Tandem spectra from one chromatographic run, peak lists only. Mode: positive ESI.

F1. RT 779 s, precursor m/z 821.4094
> 101.858	41
> 155.093	56
> 156.134	84
> 157.143	49
> 158.191	48
> 159.119	51
> 160.106	45
> 163.116	39
> 303.959	47
> 326.262	40
> 331.221	65
> 423.250	42
> 423.823	39
> 431.510	45
> 475.283	45
> 537.390	62
> 579.316	39
> 685.437	999
> 685.552	43
> 686.438	496
> 686.536	48
> 687.437	210
> 688.459	42
> 690.974	54
> 694.915	44
> 707.528	46
> 755.994	49
> 818.666	40

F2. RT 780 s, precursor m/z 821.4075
> 158.095	49
> 158.165	42
> 159.192	54
> 159.834	55
> 162.051	46
> 175.135	46
> 176.142	40
> 238.147	60
> 255.226	41
> 319.204	64
> 358.259	44
> 359.208	50
> 374.271	51
> 482.255	40
> 495.267	40
> 594.393	49
> 668.471	49
> 685.433	999
> 685.549	43
> 686.138	38
> 686.216	54
> 686.435	699
> 687.452	118
> 688.448	85
> 688.515	50
> 690.989	42
> 703.442	39
> 755.184	38

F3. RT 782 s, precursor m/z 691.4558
> 99.081	74
> 263.096	110
> 270.319	95
> 336.951	97
> 495.266	138
> 496.269	79
> 537.387	105
> 538.438	105
> 551.322	268
> 552.323	85
> 568.658	109
> 587.923	85
> 607.388	183
> 608.400	81
> 611.921	100
> 612.644	109
> 663.456	179
> 663.517	90
> 667.086	112
> 686.431	104
> 687.369	145
> 687.440	864
> 688.445	999
> 688.558	143
> 689.448	428
> 689.515	85
> 689.559	128
> 691.454	342

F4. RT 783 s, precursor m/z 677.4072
> 439.201	151
> 440.209	48
> 495.267	648
> 496.273	106
> 537.396	38
> 539.306	36
> 551.329	999
> 552.330	199
> 601.015	33
> 607.391	786
> 608.394	201
> 609.410	36
> 631.402	37
> 663.457	665
> 664.455	352
> 665.461	36
> 677.410	140

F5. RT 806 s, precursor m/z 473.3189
> 75.971	130
> 79.030	152
> 115.966	132
> 145.049	128
> 184.138	205
> 193.822	147
> 199.050	135
> 200.063	546
> 202.059	239
> 221.053	128
> 222.779	162
> 261.862	139
> 268.126	162
> 269.124	162
> 274.851	137
> 275.828	137
> 299.815	137
> 300.069	132
> 323.821	141
> 334.413	162
> 335.147	126
> 337.188	132
> 351.191	154
> 356.265	130
> 367.843	173
> 383.804	158
> 407.310	130
> 473.320	999

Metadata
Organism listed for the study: Homo sapiens
MS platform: maXis
Preparation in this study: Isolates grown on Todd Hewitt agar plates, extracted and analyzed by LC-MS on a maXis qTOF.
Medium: Todd Hewitt agar
Material: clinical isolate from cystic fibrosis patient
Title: CF Strains Todd Hewitt Agar
Accession: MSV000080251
